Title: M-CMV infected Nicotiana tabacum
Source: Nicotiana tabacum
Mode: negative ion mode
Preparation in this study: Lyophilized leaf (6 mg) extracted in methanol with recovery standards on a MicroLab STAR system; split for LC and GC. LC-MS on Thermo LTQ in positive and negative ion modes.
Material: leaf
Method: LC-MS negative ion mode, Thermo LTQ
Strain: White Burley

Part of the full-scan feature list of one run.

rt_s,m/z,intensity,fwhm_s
346,885.8,1.4e3,6
346,838.4,1.4e3,3
347,815.7,2.9e3,5
347,848.8,2.9e3,12
347,623.1,2.5e3,3
347,413.9,2.5e3,3
347,701.8,2.3e3,12
347,693.4,1.8e3,5
347,487.4,1.8e3,6
347,811.4,1.6e3,3
347,681.5,5.8e3,5
347,388.9,3.8e3,3
347,780.9,3.6e3,3
347,821.7,3.6e3,10
347,424.6,3.2e3,3
347,369.4,2.2e3,7
347,782.3,1.9e3,5
347,817.0,1.4e3,3
347,771.0,1.1e3,3
347,544.4,5.4e3,2
347,679.6,5.1e3,4
347,505.9,5.1e3,3
347,779.1,4.6e3,2
347,842.5,4.5e3,6
347,407.6,4.1e3,4
347,669.6,4.1e3,5
347,846.3,3.9e3,3
347,691.5,3.9e3,4
347,666.5,3.1e3,3
347,754.8,3.0e3,6
347,983.2,2.6e3,3
347,434.6,1.9e3,13
347,980.9,1.6e3,3
347,439.5,1.4e3,8
348,233.3,5.5e3,6
348,515.3,5.5e3,3
348,349.5,3.5e3,5
348,913.5,3.0e3,5
348,824.4,2.8e3,3
348,371.5,2.7e3,8
348,920.9,2.6e3,3
348,493.5,2.1e3,8
348,699.5,1.8e3,5
348,728.7,5.6e3,3
348,680.7,5.4e3,4
348,375.3,4.5e3,6
348,367.3,3.9e3,4
348,381.1,3.9e3,3
348,817.9,3.6e3,3
348,670.8,3.1e3,9
348,449.6,3.0e3,7
348,801.6,3.0e3,6
348,994.6,2.8e3,5
348,823.6,2.7e3,6
348,768.7,2.7e3,3
348,794.6,2.5e3,8
348,391.4,2.3e3,9
348,521.5,2.0e3,7
348,426.9,1.8e3,5
348,421.5,1.8e3,6
348,328.5,1.8e3,3
348,851.5,1.7e3,2
349,755.5,5.1e3,17
349,134.3,4.8e3,2
349,861.4,4.6e3,3
349,689.6,4.0e3,6
349,628.6,3.3e3,3
349,462.5,3.2e3,5
349,528.6,3.0e3,4
349,706.8,2.5e3,3
349,337.6,2.2e3,4
349,271.4,1.9e3,4
349,503.4,1.7e3,4
349,491.4,1.3e3,4
349,172.4,5.5e3,9
349,675.6,5.5e3,4
349,676.5,5.5e3,4
349,325.5,5.1e3,17
349,652.8,4.5e3,11
349,847.7,4.2e3,5
349,861.9,4.1e3,5
349,478.5,3.7e3,2
349,523.5,2.8e3,10
349,508.7,2.4e3,10
349,973.6,2.2e3,4
349,547.6,2.1e3,10
349,564.8,1.8e3,4
349,609.6,1.8e3,3
349,550.7,1.7e3,6
349,656.4,1.6e3,3
349,603.5,1.6e3,5
350,242.4,5.7e3,3
350,860.9,4.2e3,5
350,672.7,3.4e3,5
350,441.3,2.9e3,6
350,698.7,2.5e3,6
350,538.8,2.3e3,6
350,927.7,1.8e3,7
350,905.6,1.8e3,6
350,738.8,1.7e3,4
350,323.5,1.4e3,12
350,734.7,4.9e3,4
350,397.8,3.9e3,3
350,486.4,2.9e3,4
350,757.3,1.9e3,5
350,946.8,1.6e3,5
351,418.6,5.3e3,12
351,408.0,4.4e3,4
351,431.4,4.3e3,4
351,389.2,3.9e3,3
351,781.6,3.2e3,6
351,742.9,3.1e3,4
351,707.5,2.7e3,6
351,780.9,2.3e3,4
351,851.8,2.2e3,3
351,699.8,2.2e3,10
351,155.1,2.1e3,3
351,663.8,2.1e3,2
351,853.0,2.0e3,4
351,611.8,1.8e3,4
351,326.5,1.8e3,11
351,974.6,1.5e3,5
351,451.5,1.2e3,5
351,711.9,5.0e3,3
351,280.5,4.3e3,7
351,808.3,3.9e3,3
351,420.7,3.6e3,6
351,461.6,3.2e3,12
351,642.7,3.0e3,5
351,691.9,2.9e3,5
351,474.7,2.8e3,6
351,383.5,2.7e3,5
351,294.3,2.5e3,5
351,181.1,2.4e3,21
351,850.7,2.3e3,10
351,226.2,2.3e3,5
351,466.6,2.2e3,4
351,959.0,2.2e3,3
351,432.5,2.0e3,5
351,295.4,2.0e3,10
351,915.8,1.9e3,3
351,826.7,1.8e3,4
351,497.6,1.6e3,3
351,524.6,1.2e3,3
351,456.4,8.6e2,3
351,690.2,4.6e3,4
351,688.8,3.7e3,5
351,931.6,3.5e3,2
351,741.7,3.4e3,3
351,944.9,3.3e3,2
351,622.8,3.2e3,14
351,376.5,2.8e3,4
351,632.8,2.3e3,4
351,783.5,2.0e3,4
352,399.1,4.5e3,3
352,680.9,3.9e3,3
352,477.6,3.4e3,6
352,814.8,3.0e3,13
352,842.1,2.5e3,8
352,438.6,2.3e3,11
352,692.8,2.3e3,5
352,890.6,1.8e3,4
352,615.5,1.7e3,2
352,607.2,1.4e3,5
352,856.6,4.0e3,5
352,341.4,2.6e3,4
352,806.3,2.4e3,5
352,182.2,1.7e3,9
352,822.5,1.6e3,10
352,267.3,1.5e3,6
352,816.6,1.5e3,4
352,441.0,1.4e3,4
352,237.3,1.1e3,3
353,685.0,4.9e3,6
353,397.6,4.9e3,2
353,787.2,4.5e3,3
353,665.7,3.5e3,6
353,664.8,2.6e3,6
353,491.4,2.3e3,3
353,545.7,1.8e3,3
353,366.4,1.2e3,9
353,970.6,5.7e3,6
353,465.6,4.1e3,3
353,689.7,3.0e3,2
353,508.0,2.4e3,3
353,691.4,2.3e3,4
353,588.7,1.8e3,5
353,156.4,1.4e3,6
354,709.2,4.8e3,4
354,808.1,4.5e3,6
354,695.3,4.4e3,4
354,767.4,4.3e3,7
354,433.6,4.0e3,6
354,180.1,3.7e3,27
354,505.6,3.4e3,8
354,370.8,2.7e3,3
354,479.5,2.4e3,8
354,957.0,2.1e3,4
354,291.3,1.9e3,7
354,844.7,1.8e3,5
